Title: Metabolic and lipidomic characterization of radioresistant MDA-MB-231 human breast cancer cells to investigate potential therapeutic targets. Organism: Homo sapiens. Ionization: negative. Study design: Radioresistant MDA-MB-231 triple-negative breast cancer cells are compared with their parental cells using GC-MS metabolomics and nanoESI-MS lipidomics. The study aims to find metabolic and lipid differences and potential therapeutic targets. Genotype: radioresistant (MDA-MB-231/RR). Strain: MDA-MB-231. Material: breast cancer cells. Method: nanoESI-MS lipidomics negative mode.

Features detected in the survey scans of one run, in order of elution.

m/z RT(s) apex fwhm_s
634.2 89 3.5e3 13
540.1 89 3.4e3 3
783.0 89 3.4e3 10
655.1 89 3.1e3 5
1057.7 89 3.1e3 2
659.1 89 3.0e3 2
582.8 90 6.4e3 22
766.5 90 5.2e3 2
744.6 90 4.2e3 11
1063.9 90 4.2e3 3
836.4 90 4.2e3 10
1062.2 90 3.9e3 9
1062.4 90 3.6e3 8
1069.9 90 3.2e3 3
887.6 90 6.5e3 5
748.5 90 5.7e3 2
607.7 90 4.9e3 2
617.0 90 4.9e3 7
764.4 90 3.4e3 2
1036.6 90 3.0e3 9
608.5 90 7.1e3 4
886.6 90 6.0e3 2
596.5 90 5.6e3 1
551.8 90 4.1e3 1
626.3 90 3.9e3 4
600.9 90 3.0e3 13
844.3 90 2.9e3 3
818.4 90 6.5e3 7
539.1 90 5.0e3 5
561.5 90 4.9e3 2
632.2 90 4.6e3 10
589.3 90 3.7e3 4
776.5 90 3.6e3 6
836.8 90 3.0e3 1
583.0 90 6.8e3 5
559.0 90 6.7e3 7
630.7 90 6.2e3 3
758.1 90 5.6e3 9
810.0 90 4.8e3 4
749.6 90 4.0e3 5
766.7 90 4.0e3 1
552.4 90 3.6e3 2
601.3 90 3.5e3 2
721.6 90 3.5e3 6
790.1 90 5.3e3 1
509.0 90 4.6e3 9
577.4 90 3.7e3 3
635.1 90 3.6e3 8
745.6 90 3.6e3 7
1039.7 90 3.5e3 4
638.0 90 3.4e3 6
835.7 90 6.0e3 2
791.4 90 4.6e3 7
600.0 90 4.1e3 8
1041.1 90 3.9e3 4
830.5 90 3.5e3 10
812.7 90 3.2e3 5
805.6 91 6.0e3 9
560.6 91 5.4e3 6
567.2 91 5.2e3 12
810.4 91 5.0e3 10
630.1 91 5.0e3 10
615.4 91 4.6e3 3
1040.4 91 4.1e3 12
1040.7 91 3.9e3 4
579.6 91 3.4e3 3
569.2 91 3.2e3 7
764.4 91 3.0e3 4
636.0 91 2.9e3 6
511.0 91 4.7e3 8
816.4 91 3.4e3 10
639.2 91 3.3e3 14
1061.7 91 3.1e3 5
606.9 91 6.6e3 8
1065.1 91 5.7e3 10
1089.1 91 4.1e3 6
591.7 91 3.5e3 2
720.7 91 3.3e3 1
587.7 91 5.5e3 11
762.2 91 4.4e3 5
628.4 91 3.9e3 4
598.4 91 3.8e3 4
1087.3 91 3.4e3 10
1012.5 91 3.3e3 9
1058.6 91 3.1e3 6
640.0 91 4.6e3 5
581.3 91 3.8e3 2
631.2 91 3.5e3 2
864.6 91 3.2e3 9
814.7 91 3.0e3 3
667.2 91 4.2e3 2
581.0 91 4.0e3 2
861.6 91 3.8e3 4
1068.9 91 3.8e3 5
588.9 91 3.6e3 8
643.9 91 3.5e3 6
1045.0 91 3.2e3 2
549.2 91 2.9e3 9
604.2 91 2.9e3 3
831.7 91 5.0e3 21
